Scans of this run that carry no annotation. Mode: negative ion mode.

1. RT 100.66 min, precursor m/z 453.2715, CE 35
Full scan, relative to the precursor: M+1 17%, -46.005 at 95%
strong (>30%): 407.3504
medium (5-30%): 391.4451 409.4012 434.8413 435.4710
weak (<5%): 395.2964

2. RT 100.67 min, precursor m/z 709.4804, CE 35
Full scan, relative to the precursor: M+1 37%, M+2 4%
strong (>30%): 279.2267
medium (5-30%): 280.2822 447.2310 691.5459
weak (<5%): 448.3045 665.5041 692.5842

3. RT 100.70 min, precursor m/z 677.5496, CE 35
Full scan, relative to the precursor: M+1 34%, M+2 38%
strong (>30%): 615.6159 659.4761
medium (5-30%): 521.9338 549.3127 561.6308 593.0431 612.9604 616.7584 619.6203 631.6071 632.7519 633.7332 641.6061
weak (<5%): 559.3947 589.7585 607.4225 617.6793 660.2070

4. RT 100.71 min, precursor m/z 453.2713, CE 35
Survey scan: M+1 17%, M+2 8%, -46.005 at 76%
strong (>30%): 407.2913 435.2932
medium (5-30%): 408.6880
weak (<5%): 395.2190 417.4029

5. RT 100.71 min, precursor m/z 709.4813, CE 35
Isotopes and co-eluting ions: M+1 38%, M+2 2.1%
strong (>30%): 279.2896
medium (5-30%): 447.2419 691.6121
weak (<5%): 448.3287 692.5410

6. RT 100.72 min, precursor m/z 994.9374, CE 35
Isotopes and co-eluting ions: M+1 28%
strong (>30%): 681.4485 685.4074 794.1915 930.6704 934.2688 958.3834 976.4941 977.4261
medium (5-30%): 500.4218 526.5685 552.4250 578.6365 608.3053 688.2479 696.8560 728.4210 815.2759 974.8250

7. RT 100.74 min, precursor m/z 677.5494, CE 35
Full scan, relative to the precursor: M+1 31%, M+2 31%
strong (>30%): 615.5886 633.6321 658.9308 659.6608
medium (5-30%): 549.4527 592.9395 603.4546 613.0712 617.4186 619.3647 631.1217 631.8063 633.0125 640.7495 641.6398 647.4155
weak (<5%): 599.7574 616.2250

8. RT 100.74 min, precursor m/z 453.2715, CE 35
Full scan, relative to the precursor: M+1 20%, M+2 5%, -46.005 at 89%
strong (>30%): 407.3062
medium (5-30%): 391.4662 409.3914 435.4109
weak (<5%): 393.4546 408.4209 417.4934 434.7787

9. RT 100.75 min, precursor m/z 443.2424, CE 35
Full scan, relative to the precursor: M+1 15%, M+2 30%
strong (>30%): 383.2389 387.4400 407.3802 424.3897 425.3926
medium (5-30%): 293.0704 353.3755 355.2375 369.3882 380.4139 382.4621 385.2919 389.4644 397.1020 399.3159 406.4894 413.3557 415.2363

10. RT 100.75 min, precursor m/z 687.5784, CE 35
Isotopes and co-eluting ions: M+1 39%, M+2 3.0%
strong (>30%): 605.0720 643.6950 645.4863
medium (5-30%): 562.0045 565.1081 580.9230 601.5105 624.9681 627.6661 629.5871 631.4009 641.4784 642.7485 661.8006 671.0759 671.8221 672.8189
weak (<5%): 600.6590

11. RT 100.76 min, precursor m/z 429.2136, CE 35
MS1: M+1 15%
strong (>30%): 411.2988
medium (5-30%): 143.8793 158.9839 160.9127 161.8022 175.9866 177.0213 393.3399 396.2037 399.0241 409.3810 414.2341
weak (<5%): 142.9008 255.2864 339.2037 342.9714 367.4132 382.3669

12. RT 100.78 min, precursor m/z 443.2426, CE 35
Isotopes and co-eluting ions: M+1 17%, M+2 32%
strong (>30%): 382.4624 383.3001 387.3141 399.3882 407.4362 425.3651
medium (5-30%): 243.0488 293.0522 353.3437 362.6727 367.3598 380.3078 381.2965 385.2009 389.2725 396.8611 401.4396 409.2439

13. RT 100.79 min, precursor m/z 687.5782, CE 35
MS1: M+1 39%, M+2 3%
strong (>30%): 643.7086 671.5052
medium (5-30%): 505.4476 605.0768 609.4836 617.8130 624.9550 627.7155 628.8351 631.2351 641.8297 642.8152 644.7328 645.7521 653.3810 669.9621 672.7538 673.4952

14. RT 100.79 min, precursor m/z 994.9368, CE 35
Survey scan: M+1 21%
strong (>30%): 430.7979 518.5612 609.3707 613.5625 713.3109 807.9065 931.3052 949.7393 976.4937 977.2416 977.8696
medium (5-30%): 556.3702 660.7338 710.5414 719.4553 846.4318 929.6096 974.6033

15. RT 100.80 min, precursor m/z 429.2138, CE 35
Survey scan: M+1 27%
strong (>30%): 411.3195
medium (5-30%): 143.9600 158.9426 160.9386 162.0051 176.0087 176.9871 354.3465 393.2717 396.2763 414.4006
weak (<5%): 142.8361 159.8436 370.3957 385.4023 399.3719 409.1831 413.7436

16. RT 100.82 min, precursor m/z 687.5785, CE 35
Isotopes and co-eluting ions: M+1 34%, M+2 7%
strong (>30%): 642.7190
medium (5-30%): 641.6977 644.5523 669.6699 670.5891
weak (<5%): 417.1631 424.1497 433.2640 500.3839 514.3310 607.5037 619.6109 625.5161 629.2709 630.4402 643.7711 668.0551 671.6954

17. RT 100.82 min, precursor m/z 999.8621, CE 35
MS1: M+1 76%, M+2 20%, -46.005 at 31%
strong (>30%): 981.4601
medium (5-30%): 479.9133 669.5867 757.4289 761.3611 795.4248 906.4559 951.8877 965.5413 982.5841 992.0248
weak (<5%): 352.9770 493.4252 668.3717 689.0316 850.0416 851.6495 897.5981

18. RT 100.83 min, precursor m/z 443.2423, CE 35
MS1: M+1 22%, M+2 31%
strong (>30%): 293.0896 383.3846 387.3878 399.2125 407.3520 424.4037 425.4057
medium (5-30%): 273.2502 285.3338 297.3276 325.2258 339.2541 355.3337 367.2740 385.3595 389.4103 397.3729 415.3248

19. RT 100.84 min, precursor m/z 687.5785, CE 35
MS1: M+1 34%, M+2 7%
strong (>30%): 642.9446 643.6758 645.4611 671.4630
medium (5-30%): 455.0302 533.3383 581.0495 603.0624 605.0209 609.7031 621.6558 627.7643 631.3077 641.4976 653.3744 659.9664 661.5251 672.5226

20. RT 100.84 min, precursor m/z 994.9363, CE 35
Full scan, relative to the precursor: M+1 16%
strong (>30%): 568.5446 907.7296 975.0129 976.8253
medium (5-30%): 507.6804 514.2733 567.6556 719.5289 723.5486 724.7059 726.2922 727.2232 796.3574 832.6052 883.8469 921.3129 933.4050 979.4583

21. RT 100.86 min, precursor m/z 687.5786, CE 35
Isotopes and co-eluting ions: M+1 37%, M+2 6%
strong (>30%): 642.6503
medium (5-30%): 561.1743 641.9988 645.1545 670.3411 671.7803
weak (<5%): 350.0728 455.5375 491.1198 581.0060 620.0814 621.1339 625.0214 625.9415 627.0413 628.1014 644.3067 672.8141

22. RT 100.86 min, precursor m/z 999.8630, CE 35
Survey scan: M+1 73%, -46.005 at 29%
strong (>30%): 981.6184 982.5312
medium (5-30%): 528.9486 582.6644 589.2003 739.0769 793.6709 823.4083 911.5681 939.7362 955.6686 956.6421 962.6309 972.7660 980.1755 991.8547
weak (<5%): 417.3376 961.6143

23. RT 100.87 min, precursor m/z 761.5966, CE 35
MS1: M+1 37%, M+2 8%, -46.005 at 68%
strong (>30%): 507.2968 743.5794 745.5659
medium (5-30%): 508.4346 604.7543 673.5704 681.5744 699.6934 701.6225 703.5599 707.6201 715.3652 716.9186 717.7692 725.5407 740.8741 744.6131 746.6193

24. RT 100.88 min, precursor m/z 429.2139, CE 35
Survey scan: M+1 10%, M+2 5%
strong (>30%): 411.4016
medium (5-30%): 143.9275 158.8451 160.9639 161.9806 175.9632 177.0605 367.3720 393.3192 396.3232 409.0910 414.2480
weak (<5%): 159.9319 354.2600 366.3455 385.4444 399.2206 413.4138

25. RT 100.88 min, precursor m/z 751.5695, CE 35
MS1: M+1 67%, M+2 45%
strong (>30%): 691.5071 705.5614 707.6579 715.6199 730.9531 732.9167 733.7581
medium (5-30%): 497.2495 498.3411 663.4625 689.6058 693.5710 704.7719 706.7007 713.3434 714.8607 717.5661 736.6088

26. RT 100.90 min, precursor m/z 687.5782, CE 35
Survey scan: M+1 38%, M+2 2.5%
strong (>30%): 642.6005
medium (5-30%): 641.6655 643.8582 671.7451 672.6832
weak (<5%): 502.8926 581.1770 619.7947 627.7059 629.1415 644.7609 652.3456 668.1199 670.3591 678.7444

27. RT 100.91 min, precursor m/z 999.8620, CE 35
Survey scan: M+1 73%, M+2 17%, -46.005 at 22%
strong (>30%): 981.6207 982.5872
medium (5-30%): 501.4963 658.4640 668.2731 709.0021 716.0389 760.0623 788.6321 813.9314 897.4904 910.9509 941.4302 953.9282 993.7585 995.3662
weak (<5%): 784.4984 866.1199

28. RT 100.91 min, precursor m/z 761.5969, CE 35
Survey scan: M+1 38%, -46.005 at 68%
strong (>30%): 507.4454 715.0270 717.7363 743.5185
medium (5-30%): 431.3796 489.0211 508.3633 661.6608 663.1156 699.9446 701.6979 703.5886 715.7944 725.5743 741.0623 744.6140 745.7756 746.5779

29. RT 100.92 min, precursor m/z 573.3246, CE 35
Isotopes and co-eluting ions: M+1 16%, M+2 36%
strong (>30%): 519.4493
weak (<5%): 529.5098 555.4606

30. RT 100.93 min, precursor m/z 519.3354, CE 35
strong (>30%): 475.3557 501.4400 502.4086 503.3477
medium (5-30%): 265.1488 463.3927 465.3130 476.3857 504.4135
weak (<5%): 473.2761 477.3967

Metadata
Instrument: LTQ-FT (Thermo Fisher Scientific)
Sample: a blank or control run
Project: LC-MS analysis of parsley
